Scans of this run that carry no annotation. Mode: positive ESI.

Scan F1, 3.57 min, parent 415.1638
171.0326;5, 189.0453;9, 197.0579;2, 209.0497;10, 209.0784;4, 219.1376;2, 225.1099;4, 227.0587;48, 228.0649;5, 245.0696;100, 246.0738;5, 247.0701;3, 263.0811;78, 264.0826;8, 265.0865;2, 279.1191;2, 281.0943;3, 415.1656;4

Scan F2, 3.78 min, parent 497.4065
114.0892;6, 140.1434;7, 199.1845;17, 216.2089;13, 233.0826;6, 236.0868;5, 267.1139;5, 343.0843;7, 423.3811;5, 438.3730;6, 439.3582;10, 497.4053;100

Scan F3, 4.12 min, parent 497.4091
114.0904;26, 181.0845;17, 199.1785;26, 216.2068;21, 267.1218;13, 325.1203;22, 367.2585;13, 367.2961;100, 368.2951;40, 423.1282;13, 439.3575;31, 480.3858;13, 481.4073;15, 497.4050;75

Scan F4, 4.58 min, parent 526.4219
114.0921;9, 123.0420;4, 139.0071;2, 140.1491;2, 181.0858;2, 195.0982;3, 199.1818;12, 209.0771;3, 211.0932;3, 216.2060;5, 223.0958;2, 331.0820;8, 332.0768;2, 413.3370;2, 467.3868;8, 468.3889;3, 524.4008;4, 526.4216;100

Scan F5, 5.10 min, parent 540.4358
114.0918;12, 121.0623;6, 165.0494;10, 193.0828;7, 199.1821;21, 209.0780;7, 223.0979;7, 237.1099;13, 251.1001;8, 267.1272;14, 295.1521;9, 307.1588;9, 331.0832;22, 439.3504;6, 481.4097;7, 482.4039;6, 524.4382;8, 540.4356;100

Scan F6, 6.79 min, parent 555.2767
121.1000;4, 123.0407;10, 139.0760;4, 163.0748;5, 164.0807;4, 181.0850;5, 197.0816;4, 211.0963;5, 237.1100;7, 251.1242;5, 279.1209;4, 309.1292;4, 523.2700;15, 525.2833;5, 552.2312;7, 552.2747;4, 553.2800;100, 555.2752;8

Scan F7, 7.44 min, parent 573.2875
123.0437;100, 133.0855;51, 137.0565;54, 151.1115;37, 179.1076;41, 181.0840;64, 195.0981;79, 197.0777;63, 205.0824;40, 223.0992;56, 237.1110;78, 251.1248;54, 283.1225;46, 295.1528;34, 309.1241;44, 327.1373;42, 329.1530;54, 369.1910;43

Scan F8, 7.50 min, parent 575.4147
97.0660;4, 99.0807;4, 123.0420;22, 137.0619;5, 138.0647;4, 181.0857;12, 195.1102;4, 197.0794;5, 209.0796;6, 237.1108;11, 255.1224;8, 271.1216;5, 279.1182;4, 313.1633;6, 319.1599;4, 329.1555;4, 573.3013;5, 575.4117;100

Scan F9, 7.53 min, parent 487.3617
123.0448;6, 137.0570;5, 137.0934;3, 165.0499;3, 177.0901;3, 180.1090;4, 181.0837;6, 197.0794;5, 209.0798;12, 223.0912;4, 237.1108;8, 239.1257;4, 253.1418;4, 271.1089;3, 305.1622;4, 485.2540;3, 485.3357;3, 487.3592;100

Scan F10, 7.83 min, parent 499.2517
100.0755;70, 114.0910;26, 123.0424;91, 137.0564;31, 163.0746;31, 171.1496;44, 181.0839;43, 193.0815;29, 195.0985;28, 209.0817;48, 212.1750;100, 223.0952;37, 230.1862;89, 235.1278;30, 237.1089;67, 255.1209;38, 309.1695;28, 497.2826;42

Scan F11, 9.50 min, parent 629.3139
123.0419;100, 137.0589;60, 179.0662;34, 181.0845;52, 193.0833;27, 195.0998;33, 197.0780;32, 209.0784;28, 237.1124;28, 251.1285;31, 255.1210;29, 267.1214;29, 311.1497;34, 323.1476;34, 325.1588;28, 329.1600;43, 341.1555;26, 627.4949;26

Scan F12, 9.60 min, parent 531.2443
123.0413;100, 137.0571;36, 179.0681;18, 181.0836;42, 183.0628;27, 193.0838;21, 195.1003;28, 197.0792;32, 209.0788;38, 211.0943;28, 223.0941;22, 237.1109;24, 239.0882;14, 255.1221;42, 267.1210;16, 283.1169;15, 329.1573;14, 529.3060;14

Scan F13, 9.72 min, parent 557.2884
123.0413;100, 137.0575;42, 177.0906;33, 181.0835;64, 195.0985;27, 197.0781;39, 211.0948;23, 223.0961;23, 235.1274;26, 237.1081;63, 251.1264;24, 255.1181;31, 295.1506;29, 309.1651;22, 311.1438;25, 313.1614;32, 329.1584;23, 425.2131;21

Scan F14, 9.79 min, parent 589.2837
123.0416;100, 137.0564;42, 181.0830;36, 183.0634;19, 193.0827;26, 195.0977;41, 197.0786;44, 209.0787;26, 211.0934;22, 223.0974;22, 251.1268;24, 255.1222;39, 269.1372;22, 311.1459;29, 329.1597;68, 529.4606;22, 587.4974;54, 587.5470;76

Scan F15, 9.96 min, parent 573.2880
123.0420;92, 137.0562;75, 179.0672;35, 181.0852;100, 183.0636;38, 195.0996;42, 197.0769;53, 209.0806;38, 211.0951;36, 237.1112;44, 239.1257;30, 251.1273;39, 255.1205;44, 295.1510;50, 311.1481;37, 329.1582;60, 443.2243;32, 573.2932;32

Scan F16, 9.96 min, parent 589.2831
123.0411;100, 137.0577;56, 181.0832;48, 183.0632;23, 193.0829;22, 195.0995;41, 197.0783;49, 211.0956;21, 237.1081;27, 251.1279;26, 253.1393;26, 255.1201;31, 267.1199;22, 269.1371;25, 329.1602;57, 587.3073;29, 587.4993;58, 587.5463;49

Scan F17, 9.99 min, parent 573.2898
123.0416;100, 137.0574;49, 181.0846;70, 183.0623;37, 195.0996;29, 197.0800;39, 211.0917;21, 223.0956;26, 237.1100;47, 239.1242;27, 255.1212;46, 267.1226;28, 295.1526;35, 311.1466;26, 329.1569;32, 571.3100;24, 571.4753;28, 573.2839;22

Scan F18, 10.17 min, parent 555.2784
123.0427;100, 137.0582;43, 165.0513;26, 181.0837;61, 193.0830;48, 195.1003;32, 197.0778;50, 209.0790;49, 221.1168;31, 237.1103;70, 239.1258;29, 251.1234;27, 253.1396;29, 255.1207;32, 267.1196;35, 295.1538;45, 311.1450;27, 553.2984;33

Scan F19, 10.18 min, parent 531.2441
123.0419;100, 137.0577;59, 179.0680;25, 181.0844;41, 193.0835;24, 195.0990;21, 197.0793;42, 209.0808;30, 211.0931;26, 223.0926;24, 237.1107;33, 253.1045;24, 255.1206;59, 269.1364;23, 295.1529;25, 529.2672;22, 529.4283;31, 529.4543;34

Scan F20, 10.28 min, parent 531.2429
121.0610;25, 123.0413;100, 137.0582;52, 153.0530;21, 179.0681;30, 181.0827;34, 193.0815;21, 195.0984;34, 197.0789;54, 209.0791;54, 211.0928;41, 237.1113;34, 251.1235;30, 255.1229;49, 271.1179;26, 529.2576;25, 529.4143;24, 529.4545;20

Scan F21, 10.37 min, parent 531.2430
123.0414;100, 137.0563;45, 179.0683;23, 181.0840;35, 183.0624;19, 193.0853;27, 195.0996;27, 197.0787;51, 209.0795;31, 211.0942;20, 223.0972;20, 237.1103;29, 253.1082;20, 255.1191;57, 267.1197;29, 325.1647;21, 529.2940;25, 529.4337;20

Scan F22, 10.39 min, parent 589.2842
123.0417;100, 137.0568;51, 179.0684;26, 181.0843;70, 193.0826;25, 195.0990;33, 197.0795;50, 209.0789;35, 211.0930;39, 223.0954;28, 237.1100;26, 253.1424;28, 255.1197;64, 295.1526;27, 311.1472;52, 329.1590;59, 587.2981;26, 587.4998;27

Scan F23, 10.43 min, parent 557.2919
123.0411;100, 137.0584;20, 177.0881;20, 179.0664;19, 181.0840;67, 183.0623;21, 193.0850;25, 195.0996;50, 197.0790;47, 209.0786;28, 223.0949;31, 237.1089;49, 251.1259;31, 255.1216;37, 267.1180;19, 295.1508;36, 555.3173;19, 557.2979;24

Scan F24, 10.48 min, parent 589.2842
123.0419;100, 137.0560;39, 179.0676;20, 181.0843;54, 183.0642;39, 195.0997;40, 197.0799;53, 209.0789;34, 211.0957;23, 237.1087;32, 251.1271;21, 255.1208;55, 269.1381;24, 271.1135;22, 311.1467;22, 329.1570;36, 341.1540;20, 587.4486;21

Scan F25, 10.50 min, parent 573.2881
123.0415;100, 137.0569;72, 179.0695;33, 181.0846;95, 193.0852;51, 195.0988;55, 197.0786;83, 209.0782;27, 211.0950;36, 223.0946;26, 237.1080;60, 253.1030;30, 255.1211;62, 295.1522;45, 311.1458;32, 329.1583;56, 571.3062;28, 571.5078;92

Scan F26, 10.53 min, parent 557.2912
123.0423;89, 137.0562;64, 179.0674;33, 181.0830;100, 193.0840;48, 195.0989;59, 197.0782;67, 209.0813;43, 223.0951;47, 235.1308;35, 237.1114;63, 251.1263;32, 253.1458;30, 255.1210;37, 295.1545;52, 311.1445;38, 313.1616;30, 557.2921;43

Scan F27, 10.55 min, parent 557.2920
121.0620;26, 123.0412;100, 137.0582;41, 181.0835;60, 193.0837;33, 195.0999;47, 197.0778;34, 209.0787;36, 223.0936;34, 235.1296;31, 237.1094;59, 251.1270;30, 255.1212;41, 267.1177;25, 311.1456;29, 313.1647;32, 555.2769;26, 557.2988;28

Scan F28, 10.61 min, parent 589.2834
123.0414;100, 137.0584;23, 165.0535;18, 179.1048;19, 181.0840;54, 193.0848;21, 195.1000;20, 197.0797;36, 209.0797;22, 211.0957;23, 223.0962;21, 237.1104;33, 255.1198;36, 267.1204;19, 271.1153;18, 311.1487;19, 329.1564;35, 587.2997;21

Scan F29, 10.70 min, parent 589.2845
121.0630;22, 123.0418;100, 137.0572;36, 181.0851;34, 183.0638;22, 193.0825;23, 195.0997;37, 197.0781;62, 209.0787;28, 211.0967;24, 223.0941;24, 237.1117;38, 251.1273;28, 255.1202;45, 269.1380;22, 311.1486;26, 329.1567;53, 587.3126;27

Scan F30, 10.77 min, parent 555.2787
123.0423;100, 137.0568;37, 179.0694;24, 179.1063;28, 181.0838;71, 193.0843;27, 195.0999;41, 197.0803;34, 221.1157;31, 223.0955;30, 235.1318;23, 237.1107;57, 251.1259;32, 255.1229;31, 293.1328;24, 295.1533;49, 309.1689;23, 553.3025;28

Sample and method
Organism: Ceratotherium simum simum
Mass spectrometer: maXis
Preparation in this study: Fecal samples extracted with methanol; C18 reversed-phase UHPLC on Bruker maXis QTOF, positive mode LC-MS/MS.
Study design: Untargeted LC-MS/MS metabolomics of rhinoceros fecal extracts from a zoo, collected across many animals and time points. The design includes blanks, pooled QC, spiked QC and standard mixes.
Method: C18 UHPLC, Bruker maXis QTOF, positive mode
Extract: methanol
Material: feces
Data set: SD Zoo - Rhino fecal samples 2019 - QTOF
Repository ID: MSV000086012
